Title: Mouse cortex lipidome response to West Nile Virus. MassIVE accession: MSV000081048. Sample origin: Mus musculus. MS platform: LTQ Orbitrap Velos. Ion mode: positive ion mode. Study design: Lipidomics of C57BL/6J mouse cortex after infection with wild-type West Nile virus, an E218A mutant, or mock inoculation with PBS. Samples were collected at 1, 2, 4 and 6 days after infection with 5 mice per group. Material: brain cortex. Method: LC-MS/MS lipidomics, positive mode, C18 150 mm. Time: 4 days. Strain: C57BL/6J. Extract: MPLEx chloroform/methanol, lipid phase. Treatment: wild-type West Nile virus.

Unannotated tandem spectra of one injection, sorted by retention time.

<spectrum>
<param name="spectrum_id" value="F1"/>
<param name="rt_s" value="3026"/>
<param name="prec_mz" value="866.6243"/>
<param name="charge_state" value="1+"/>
<x>603.5275 627.6136 652.6816 663.3250 681.4949 807.7241 808.5986 821.6444 848.6428 866.6219</x>
<intensity>12.2 3.4 5.5 4.7 26.2 12.6 100.0 3.7 19.1 4.6</intensity>
</spectrum>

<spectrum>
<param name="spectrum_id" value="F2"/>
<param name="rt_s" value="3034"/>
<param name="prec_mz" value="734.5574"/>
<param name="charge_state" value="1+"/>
<x>184.0933 185.1431 341.2226 395.2404 468.0706 591.5544 637.7128</x>
<intensity>100.0 18.8 23.0 4.4 9.4 17.6 10.0</intensity>
</spectrum>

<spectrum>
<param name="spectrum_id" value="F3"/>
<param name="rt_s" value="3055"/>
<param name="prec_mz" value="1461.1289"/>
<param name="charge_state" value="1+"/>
<x>729.7101 732.6516 743.7106 746.6302 835.7115 856.5513 912.6969 915.5825 916.4609</x>
<intensity>76.6 93.5 2.3 8.1 4.0 2.2 3.0 100.0 3.4</intensity>
</spectrum>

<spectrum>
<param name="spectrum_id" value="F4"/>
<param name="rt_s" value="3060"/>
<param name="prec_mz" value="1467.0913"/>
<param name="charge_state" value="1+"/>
<x>732.5494 733.5932 734.5462 735.4777 746.5853 747.5994 748.6167 916.5902 917.6736 1407.0039</x>
<intensity>52.3 100.0 73.0 13.2 7.6 15.0 13.3 6.9 5.8 3.8</intensity>
</spectrum>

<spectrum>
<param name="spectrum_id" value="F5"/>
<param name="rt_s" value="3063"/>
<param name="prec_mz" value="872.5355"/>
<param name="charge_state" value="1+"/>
<x>102.0548 120.9659 124.0366 222.0133 443.2526 487.2206 651.5334 673.5151</x>
<intensity>2.1 19.3 7.4 100.0 2.1 2.3 9.3 22.3</intensity>
</spectrum>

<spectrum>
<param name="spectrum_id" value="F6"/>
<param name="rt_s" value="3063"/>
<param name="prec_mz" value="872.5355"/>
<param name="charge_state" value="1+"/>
<x>221.9655 249.1400 588.9982 651.5591 673.5553 689.5546 771.5168 772.6943 785.4280 855.4093</x>
<intensity>100.0 2.3 2.2 19.1 91.7 4.5 94.1 4.7 3.3 2.9</intensity>
</spectrum>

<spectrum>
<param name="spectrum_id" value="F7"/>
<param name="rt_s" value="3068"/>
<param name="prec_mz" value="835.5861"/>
<x>184.0561 184.9797 186.0770 187.0051 628.6064 650.6156 652.5484 653.5277 668.7445 748.5596</x>
<intensity>100.0 45.6 19.7 12.5 9.2 28.5 11.0 5.4 11.8 40.8</intensity>
</spectrum>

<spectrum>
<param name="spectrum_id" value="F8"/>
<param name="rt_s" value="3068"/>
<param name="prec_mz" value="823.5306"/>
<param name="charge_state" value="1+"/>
<x>176.9919 195.0023 196.0057 197.0065 341.3039 342.3070 629.5392 649.5123 650.5173 651.5218</x>
<intensity>4.3 100.0 14.4 10.7 3.0 4.4 7.7 2.8 3.5 24.0</intensity>
</spectrum>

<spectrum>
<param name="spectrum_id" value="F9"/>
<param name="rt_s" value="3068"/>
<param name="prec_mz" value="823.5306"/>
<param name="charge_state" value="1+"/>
<x>194.9574 629.6117 649.5969 650.5515 651.5682 652.3074 669.6891</x>
<intensity>4.6 8.1 12.0 15.7 100.0 3.2 3.3</intensity>
</spectrum>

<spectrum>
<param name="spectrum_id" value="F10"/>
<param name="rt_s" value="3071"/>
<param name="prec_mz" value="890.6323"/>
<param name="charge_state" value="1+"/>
<x>671.8400 691.4250 705.7502 707.4661 803.4883 831.5240 832.5543 872.6525 873.5518 890.6396</x>
<intensity>14.6 6.4 17.0 100.0 7.0 90.2 10.9 13.1 7.0 35.8</intensity>
</spectrum>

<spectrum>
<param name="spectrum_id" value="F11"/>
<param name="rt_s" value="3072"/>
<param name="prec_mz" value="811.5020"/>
<x>184.0401 207.8892 626.5361 652.5692 671.4135 674.4885 675.3289 713.4954 714.4017 724.5594</x>
<intensity>4.5 7.5 3.1 12.2 2.2 79.5 8.7 100.0 5.9 6.5</intensity>
</spectrum>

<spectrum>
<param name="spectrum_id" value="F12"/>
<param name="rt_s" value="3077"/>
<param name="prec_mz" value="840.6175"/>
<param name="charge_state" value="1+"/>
<x>653.6011 654.6721 655.5890 656.4164 657.4520 658.4102 699.6000 742.6658 781.4219 782.5980</x>
<intensity>34.7 21.0 100.0 6.8 21.9 8.1 10.0 6.3 37.0 11.0</intensity>
</spectrum>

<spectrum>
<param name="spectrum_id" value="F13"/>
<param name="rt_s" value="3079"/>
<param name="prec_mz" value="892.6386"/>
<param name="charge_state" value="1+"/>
<x>385.0977 521.2156 564.2985 707.5974 709.4539 794.6909 805.5029 833.6801 834.6121 874.5759</x>
<intensity>9.9 11.3 13.2 17.5 10.2 11.6 17.9 31.1 100.0 15.1</intensity>
</spectrum>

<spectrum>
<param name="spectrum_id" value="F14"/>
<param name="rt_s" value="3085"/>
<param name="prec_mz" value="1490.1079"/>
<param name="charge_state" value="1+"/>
<x>732.5593 733.3053 746.6505 758.5786 772.5975 915.5811 941.6528 1431.0155</x>
<intensity>90.1 2.9 13.2 100.0 13.1 5.8 5.9 5.5</intensity>
</spectrum>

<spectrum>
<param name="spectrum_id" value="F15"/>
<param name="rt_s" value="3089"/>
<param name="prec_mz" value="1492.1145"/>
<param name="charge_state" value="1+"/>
<x>732.6992 733.6871 758.6951 759.6166 772.7046 805.6116 844.6832 882.7225 942.6943 1442.0331</x>
<intensity>33.1 56.8 100.0 77.1 12.9 10.9 11.1 18.1 21.3 13.5</intensity>
</spectrum>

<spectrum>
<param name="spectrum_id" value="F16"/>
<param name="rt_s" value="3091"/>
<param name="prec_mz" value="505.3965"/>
<x>125.0330 161.1812 281.1799 281.9819 299.0573 313.0929 355.3662 446.4002</x>
<intensity>12.5 34.6 43.3 27.4 36.4 22.8 16.4 100.0</intensity>
</spectrum>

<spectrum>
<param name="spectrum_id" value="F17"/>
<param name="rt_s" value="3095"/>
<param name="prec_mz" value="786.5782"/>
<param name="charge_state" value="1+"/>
<x>124.9995 127.0036 184.0728 185.0764 186.0772 187.0806</x>
<intensity>7.7 2.4 100.0 37.8 38.7 8.8</intensity>
</spectrum>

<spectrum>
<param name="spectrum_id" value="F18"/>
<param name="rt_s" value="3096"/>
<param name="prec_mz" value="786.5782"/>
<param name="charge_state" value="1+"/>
<x>184.0482 184.9860 186.0649 187.0627 188.0035 683.6678 689.0125 768.8896</x>
<intensity>100.0 28.0 13.2 4.1 5.5 7.4 7.3 2.3</intensity>
</spectrum>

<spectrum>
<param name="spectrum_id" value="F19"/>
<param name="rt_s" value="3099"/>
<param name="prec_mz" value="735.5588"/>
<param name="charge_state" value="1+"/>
<x>124.9995 184.0728 185.0765 186.0772 187.0807</x>
<intensity>7.6 100.0 32.5 23.2 2.4</intensity>
</spectrum>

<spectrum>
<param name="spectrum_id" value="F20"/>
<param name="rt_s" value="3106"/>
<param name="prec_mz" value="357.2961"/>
<x>97.9449 98.8829 115.0387 121.9787 155.8741 190.2326 243.0420 259.0500 287.0061</x>
<intensity>5.6 6.1 100.0 5.5 6.3 5.5 6.2 7.6 21.0</intensity>
</spectrum>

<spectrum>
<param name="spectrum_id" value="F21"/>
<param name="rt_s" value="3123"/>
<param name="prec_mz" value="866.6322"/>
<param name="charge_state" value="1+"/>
<x>183.9963 683.4459 684.2223 725.8138 768.5449 782.7736 803.7094 807.4304 808.7271 848.7815</x>
<intensity>29.1 100.0 26.6 23.2 21.6 17.9 25.9 53.5 20.7 27.0</intensity>
</spectrum>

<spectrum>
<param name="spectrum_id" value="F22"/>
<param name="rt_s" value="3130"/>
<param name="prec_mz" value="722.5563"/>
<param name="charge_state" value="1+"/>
<x>184.1031 185.0496 186.1673 471.1978 598.5893 599.4966 624.6927</x>
<intensity>100.0 12.7 10.2 2.7 12.5 8.0 8.3</intensity>
</spectrum>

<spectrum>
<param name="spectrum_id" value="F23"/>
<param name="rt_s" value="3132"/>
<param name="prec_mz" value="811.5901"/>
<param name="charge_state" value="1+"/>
<x>124.9996 184.0730 185.0766 186.0773 187.0806</x>
<intensity>3.7 100.0 31.2 21.6 2.8</intensity>
</spectrum>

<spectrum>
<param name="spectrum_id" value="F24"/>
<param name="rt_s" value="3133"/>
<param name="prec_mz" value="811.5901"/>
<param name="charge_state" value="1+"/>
<x>184.0173 184.9930 186.0466 713.7002</x>
<intensity>100.0 35.7 23.5 9.0</intensity>
</spectrum>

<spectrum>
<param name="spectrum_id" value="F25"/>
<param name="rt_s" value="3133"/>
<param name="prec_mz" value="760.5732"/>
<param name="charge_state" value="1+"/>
<x>183.9637 184.9709 186.1075 431.4138 503.1863 504.4388 506.4334</x>
<intensity>100.0 62.8 12.5 2.8 4.3 5.2 2.3</intensity>
</spectrum>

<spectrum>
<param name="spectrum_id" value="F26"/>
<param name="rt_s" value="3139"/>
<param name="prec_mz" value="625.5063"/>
<x>157.0506 169.0759 171.0591 183.0619 239.1474 240.1611 313.2314 314.2379 315.2061 368.2486</x>
<intensity>12.6 13.5 12.6 13.1 19.4 16.7 82.3 100.0 30.8 17.8</intensity>
</spectrum>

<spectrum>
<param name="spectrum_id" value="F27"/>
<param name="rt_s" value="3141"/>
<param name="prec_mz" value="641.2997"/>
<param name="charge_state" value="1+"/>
<x>249.2361 267.1884 283.2472 284.1730 339.9872 355.3572 623.1708 624.2722</x>
<intensity>3.4 62.9 7.8 2.5 22.8 2.6 8.7 100.0</intensity>
</spectrum>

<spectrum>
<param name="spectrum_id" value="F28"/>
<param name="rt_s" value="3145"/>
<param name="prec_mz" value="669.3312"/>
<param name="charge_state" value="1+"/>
<x>277.3481 283.3424 412.9011 507.7057 571.6193 611.1805 623.8523 624.5472 651.5088 652.2607</x>
<intensity>31.3 29.8 34.9 34.5 79.1 39.3 36.4 100.0 94.9 43.3</intensity>
</spectrum>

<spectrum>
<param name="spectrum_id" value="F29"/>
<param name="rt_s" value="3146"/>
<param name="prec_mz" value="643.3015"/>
<x>267.2339 268.2910 269.2689 339.9386 341.0965 342.1474 356.3533 625.3422 626.3957 627.0692</x>
<intensity>22.5 14.3 13.5 4.5 3.1 8.8 3.6 16.5 100.0 2.9</intensity>
</spectrum>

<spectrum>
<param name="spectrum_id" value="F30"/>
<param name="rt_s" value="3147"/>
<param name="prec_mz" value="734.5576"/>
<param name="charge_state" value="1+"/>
<x>184.0537 185.0120 186.0113 716.6870 734.5535</x>
<intensity>100.0 29.1 11.3 2.9 9.2</intensity>
</spectrum>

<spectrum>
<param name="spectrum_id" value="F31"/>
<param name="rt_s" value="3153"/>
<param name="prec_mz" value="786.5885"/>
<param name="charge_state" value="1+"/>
<x>184.0596 185.0516 186.0389 503.4398 522.3574 645.5540 663.6025 743.4531 744.4796</x>
<intensity>100.0 20.0 10.2 2.6 4.4 53.1 3.2 61.7 2.1</intensity>
</spectrum>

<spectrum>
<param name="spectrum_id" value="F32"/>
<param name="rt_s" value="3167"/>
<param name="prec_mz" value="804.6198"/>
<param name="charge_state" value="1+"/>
<x>113.9938 146.9815 184.0726 313.2724 599.5057 620.7490 621.4832 649.5055 745.4693 804.6315</x>
<intensity>6.1 51.7 59.6 10.0 11.0 5.7 100.0 6.2 7.2 45.8</intensity>
</spectrum>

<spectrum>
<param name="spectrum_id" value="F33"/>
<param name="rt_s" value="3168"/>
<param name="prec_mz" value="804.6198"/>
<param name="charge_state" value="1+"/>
<x>341.2615 369.1479 622.0077 624.7172 649.7047 667.6722 706.4274 745.5830 760.6808 786.8815</x>
<intensity>6.4 5.7 5.4 7.7 7.9 9.3 8.6 100.0 6.2 3.4</intensity>
</spectrum>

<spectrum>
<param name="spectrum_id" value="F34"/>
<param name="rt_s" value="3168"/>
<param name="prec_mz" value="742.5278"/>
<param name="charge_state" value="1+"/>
<x>184.0601 447.2760 599.6246 600.6213 601.5933 643.6943 644.5470 683.5765 723.7017 724.6636</x>
<intensity>3.5 2.5 9.4 30.5 100.0 6.2 3.8 6.2 12.9 4.3</intensity>
</spectrum>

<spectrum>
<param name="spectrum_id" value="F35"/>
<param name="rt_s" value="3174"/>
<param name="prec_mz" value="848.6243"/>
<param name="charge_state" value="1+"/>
<x>113.0391 184.0730 195.8100 210.9576 239.8758 310.8515 395.1319 689.1546 694.7931 707.3994</x>
<intensity>4.6 58.2 4.8 4.0 4.6 4.2 23.4 4.3 4.5 100.0</intensity>
</spectrum>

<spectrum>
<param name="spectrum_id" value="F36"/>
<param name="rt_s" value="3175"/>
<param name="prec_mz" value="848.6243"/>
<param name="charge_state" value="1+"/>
<x>428.5250 481.1372 665.5095 682.1294 707.5304 708.5795 725.4542 789.6802 805.3588 848.6335</x>
<intensity>14.2 10.7 38.7 9.9 55.3 27.9 10.6 23.7 10.8 100.0</intensity>
</spectrum>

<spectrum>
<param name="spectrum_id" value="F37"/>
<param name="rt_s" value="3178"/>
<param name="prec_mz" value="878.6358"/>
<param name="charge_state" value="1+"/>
<x>503.4663 651.6938 711.4100 737.4619 747.7623 822.5480 846.6672 850.8654 860.5939 861.5358</x>
<intensity>12.7 70.9 12.7 13.8 27.1 100.0 17.5 13.2 47.1 12.9</intensity>
</spectrum>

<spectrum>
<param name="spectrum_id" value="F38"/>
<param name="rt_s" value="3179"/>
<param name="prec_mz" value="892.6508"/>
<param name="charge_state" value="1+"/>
<x>487.2563 564.3569 709.3995 710.3187 794.4979 805.6521 832.5160 833.5188 834.3562 862.9810</x>
<intensity>3.9 4.9 100.0 6.5 4.5 10.9 16.3 54.5 5.8 6.9</intensity>
</spectrum>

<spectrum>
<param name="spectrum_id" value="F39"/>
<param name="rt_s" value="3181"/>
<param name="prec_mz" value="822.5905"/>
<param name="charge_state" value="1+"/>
<x>183.9974 185.0209 186.0207 512.4114 637.5370 681.6396 763.5443 766.5553</x>
<intensity>100.0 19.2 9.5 2.0 2.7 2.5 31.3 2.7</intensity>
</spectrum>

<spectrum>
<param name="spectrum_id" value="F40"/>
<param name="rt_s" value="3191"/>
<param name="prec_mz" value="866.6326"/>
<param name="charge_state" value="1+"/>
<x>345.3545 481.3232 506.5408 540.8547 683.4984 725.6672 728.9036 806.4274 807.6216 848.7777</x>
<intensity>19.4 26.3 20.3 31.7 22.2 100.0 22.3 22.3 26.3 21.2</intensity>
</spectrum>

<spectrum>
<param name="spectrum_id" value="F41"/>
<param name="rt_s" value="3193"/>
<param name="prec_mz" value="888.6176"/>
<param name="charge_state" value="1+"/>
<x>283.0342 601.6901 606.5908 627.6699 628.6007 703.6289 790.6185 806.6335 808.5254 870.6141</x>
<intensity>25.6 3.9 7.4 3.5 9.8 25.1 5.0 100.0 2.8 5.2</intensity>
</spectrum>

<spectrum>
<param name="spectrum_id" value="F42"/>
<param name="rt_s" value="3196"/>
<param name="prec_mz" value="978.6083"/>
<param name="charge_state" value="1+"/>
<x>328.0832 401.0549 439.1345 648.2904 713.6168 738.5348 879.8115 949.6819 960.1553 960.8081</x>
<intensity>65.9 61.1 48.8 77.0 50.8 77.3 42.8 47.8 70.2 100.0</intensity>
</spectrum>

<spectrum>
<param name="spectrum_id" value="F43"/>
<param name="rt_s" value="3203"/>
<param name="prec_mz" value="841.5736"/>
<x>291.2627 656.5493 698.7101 700.6395 705.9944 743.5768 783.5508 805.8862 823.6632 824.8031</x>
<intensity>18.9 100.0 19.6 54.3 20.3 43.5 17.2 18.7 61.0 20.4</intensity>
</spectrum>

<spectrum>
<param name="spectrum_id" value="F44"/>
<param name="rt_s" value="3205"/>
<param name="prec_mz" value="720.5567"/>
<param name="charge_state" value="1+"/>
<x>183.9895 185.0044 186.0081 285.1797 313.3131 523.5337 541.4299 579.5103 675.5919 702.8254</x>
<intensity>100.0 18.9 7.2 6.0 7.2 11.0 15.6 44.9 3.9 4.1</intensity>
</spectrum>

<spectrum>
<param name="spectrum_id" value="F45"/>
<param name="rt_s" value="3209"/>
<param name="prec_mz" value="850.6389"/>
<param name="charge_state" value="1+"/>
<x>218.1522 564.2880 568.4048 585.4280 627.7070 791.5454 809.4655 821.2539 823.9894 833.9210</x>
<intensity>45.1 60.4 94.7 70.1 46.1 100.0 49.3 54.9 46.7 47.3</intensity>
</spectrum>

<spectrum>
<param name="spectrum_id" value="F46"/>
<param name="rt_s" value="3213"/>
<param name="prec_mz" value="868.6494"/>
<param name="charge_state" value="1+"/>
<x>269.2578 528.2908 602.3898 605.5948 683.6857 685.6023 726.8652 727.6689 809.4844 860.0305</x>
<intensity>9.2 10.1 23.6 11.4 12.6 11.8 12.3 100.0 28.4 8.6</intensity>
</spectrum>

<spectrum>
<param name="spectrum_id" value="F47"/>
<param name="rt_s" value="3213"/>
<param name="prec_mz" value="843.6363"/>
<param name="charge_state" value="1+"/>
<x>235.1585 655.5876 656.7151 657.5807 658.6101 702.6134 745.8531 756.2113 785.6024 825.4801</x>
<intensity>3.1 3.4 36.3 25.1 100.0 31.4 3.9 3.2 23.4 6.1</intensity>
</spectrum>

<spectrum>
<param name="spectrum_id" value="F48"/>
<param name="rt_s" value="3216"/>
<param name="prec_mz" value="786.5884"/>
<x>183.9566 184.9280 186.0105 385.2756 402.4317 530.4694 649.6355 688.6757 728.5857 743.5574</x>
<intensity>100.0 26.7 11.0 4.0 2.7 3.3 2.7 2.7 2.2 9.4</intensity>
</spectrum>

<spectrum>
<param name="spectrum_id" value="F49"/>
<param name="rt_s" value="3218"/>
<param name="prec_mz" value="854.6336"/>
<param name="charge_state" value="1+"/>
<x>385.3352 393.3153 419.4513 422.3195 627.8246 767.4502 785.2349 796.6956 836.6154 837.6428</x>
<intensity>38.9 51.6 55.8 33.7 100.0 22.8 67.5 90.7 50.3 54.2</intensity>
</spectrum>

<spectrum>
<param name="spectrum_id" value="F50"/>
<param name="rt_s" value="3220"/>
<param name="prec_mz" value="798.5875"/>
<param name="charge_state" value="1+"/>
<x>184.0030 184.9726 185.9807</x>
<intensity>100.0 23.9 11.0</intensity>
</spectrum>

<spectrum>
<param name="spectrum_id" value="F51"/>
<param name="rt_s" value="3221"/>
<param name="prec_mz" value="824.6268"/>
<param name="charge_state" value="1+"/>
<x>124.9996 181.9364 184.0729 185.0761 201.1108 283.2605 311.2964 735.1365 746.3345 758.0813</x>
<intensity>5.2 4.9 100.0 16.6 5.6 9.5 10.3 4.7 4.8 6.7</intensity>
</spectrum>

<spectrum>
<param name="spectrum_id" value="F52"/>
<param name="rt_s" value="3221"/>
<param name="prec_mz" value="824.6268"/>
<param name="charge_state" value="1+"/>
<x>337.3806 371.2013 454.1649 567.8173 599.5965 636.9077 644.6587 751.1040 794.5206 806.7388</x>
<intensity>37.1 36.1 49.4 49.2 47.6 52.1 100.0 45.3 32.5 63.4</intensity>
</spectrum>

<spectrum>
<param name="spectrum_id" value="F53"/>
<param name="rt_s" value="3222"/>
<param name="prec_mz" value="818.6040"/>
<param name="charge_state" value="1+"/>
<x>183.9857 578.4065 635.6002 656.6869 720.5046 759.5015 797.1412</x>
<intensity>93.5 2.7 13.5 2.1 2.9 100.0 2.0</intensity>
</spectrum>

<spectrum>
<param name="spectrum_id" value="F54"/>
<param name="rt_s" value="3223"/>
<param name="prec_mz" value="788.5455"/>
<x>311.2315 367.2351 504.2650 603.4963 647.4638 651.7250 665.5876 690.6716 729.5154 745.5021</x>
<intensity>3.8 3.7 3.2 10.7 100.0 9.5 5.0 7.2 45.3 94.8</intensity>
</spectrum>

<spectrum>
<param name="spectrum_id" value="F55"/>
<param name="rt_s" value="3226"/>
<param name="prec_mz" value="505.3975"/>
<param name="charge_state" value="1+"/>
<x>251.2768 269.1062 413.2475 417.2186 446.3939 449.2934 451.4886 459.5462 469.5651 487.3461</x>
<intensity>12.6 36.5 43.7 44.2 14.1 58.9 40.7 50.6 19.2 100.0</intensity>
</spectrum>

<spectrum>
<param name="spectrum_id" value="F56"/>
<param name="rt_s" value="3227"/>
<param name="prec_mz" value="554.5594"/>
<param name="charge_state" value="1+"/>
<x>133.0316 149.1379 281.3397 381.3065 498.1523 499.4663 537.7125</x>
<intensity>41.5 58.4 26.6 61.8 55.5 59.2 100.0</intensity>
</spectrum>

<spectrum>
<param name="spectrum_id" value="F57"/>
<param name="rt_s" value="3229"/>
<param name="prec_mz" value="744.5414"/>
<x>184.0053 478.3073 479.4554 601.5919 602.6031 603.5611 646.6472 684.6731 725.7188 726.7015</x>
<intensity>60.4 3.0 3.2 14.9 41.7 100.0 4.5 7.2 3.5 9.0</intensity>
</spectrum>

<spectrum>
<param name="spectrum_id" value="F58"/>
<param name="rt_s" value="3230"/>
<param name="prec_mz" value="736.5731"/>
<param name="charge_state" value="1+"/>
<x>183.9982 184.9789 185.9788</x>
<intensity>100.0 33.0 11.4</intensity>
</spectrum>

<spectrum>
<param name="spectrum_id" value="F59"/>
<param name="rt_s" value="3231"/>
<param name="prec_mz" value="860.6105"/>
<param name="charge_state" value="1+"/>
<x>183.9321 207.9839 382.0271 478.4881 578.3981 673.8070 674.5474 675.4752 762.6263 773.6477</x>
<intensity>100.0 10.3 10.1 9.6 15.7 11.5 10.3 33.7 11.9 15.1</intensity>
</spectrum>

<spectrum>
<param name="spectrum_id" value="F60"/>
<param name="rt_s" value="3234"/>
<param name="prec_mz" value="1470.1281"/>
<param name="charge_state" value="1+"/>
<x>734.6764 735.6052 736.5591 748.6017 749.5906 750.5764 917.6444 918.6417 919.6449 1410.0544</x>
<intensity>90.6 100.0 25.9 13.3 15.5 3.4 5.5 7.2 2.6 4.0</intensity>
</spectrum>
